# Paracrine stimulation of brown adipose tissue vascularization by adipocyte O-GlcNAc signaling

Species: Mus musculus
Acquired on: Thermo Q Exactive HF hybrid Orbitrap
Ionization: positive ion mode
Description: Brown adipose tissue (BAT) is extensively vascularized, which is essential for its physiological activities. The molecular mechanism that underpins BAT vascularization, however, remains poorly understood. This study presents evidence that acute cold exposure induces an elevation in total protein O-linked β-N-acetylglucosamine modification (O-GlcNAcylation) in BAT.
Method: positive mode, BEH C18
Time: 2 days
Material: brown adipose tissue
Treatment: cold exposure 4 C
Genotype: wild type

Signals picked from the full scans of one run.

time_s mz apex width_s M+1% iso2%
306 73.0649 3.2e6 11 - -
306 186.1491 1.5e6 3 11 -
306 168.0081 1.2e6 244 - -
306 208.1310 6.6e5 2 - -
308 360.2128 6.2e5 4 14 -
309 204.1233 3.6e5 4 - -
310 134.9966 5.4e5 61 - -
310 196.0031 4.9e5 212 - -
311 179.1229 9.6e5 5 11 -
311 165.1073 9.1e5 5 12 -
312 141.9588 4.1e6 4 - -
312 73.0649 3.2e6 6 - -
312 116.9861 2.2e6 22 - -
313 132.9584 2.6e6 25 - -
313 174.0916 5.0e5 5 12 -
313 160.0759 4.6e5 5 10 -
314 73.0649 3.0e6 5 - -
315 84.9598 3.4e6 8 - -
316 149.9612 1.7e6 66 - -
316 134.9966 5.8e5 4 - -
318 84.9598 3.5e6 4 - -
318 73.0649 3.2e6 4 - -
319 181.9874 1.7e6 7 - -
319 134.9966 5.8e5 3 - -
320 109.1013 2.2e6 2 - -
321 125.9864 3.8e5 35 - -
322 84.9598 3.6e6 7 - -
322 132.9584 2.9e6 13 - -
322 143.9592 1.9e6 13 - -
322 149.9976 1.0e6 197 - -
322 140.9619 7.7e5 171 - -
322 101.0085 6.0e5 94 - -
322 73.0649 3.8e6 6 - -
322 229.0749 3.3e6 3 9 -
322 245.0472 3.2e6 3 9 65
322 87.0806 2.5e6 38 - -
322 311.2192 2.2e6 2 15 -
322 276.0654 2.1e6 3 11 -
322 151.1307 1.7e6 3 9 -
322 91.0391 1.6e6 103 - -
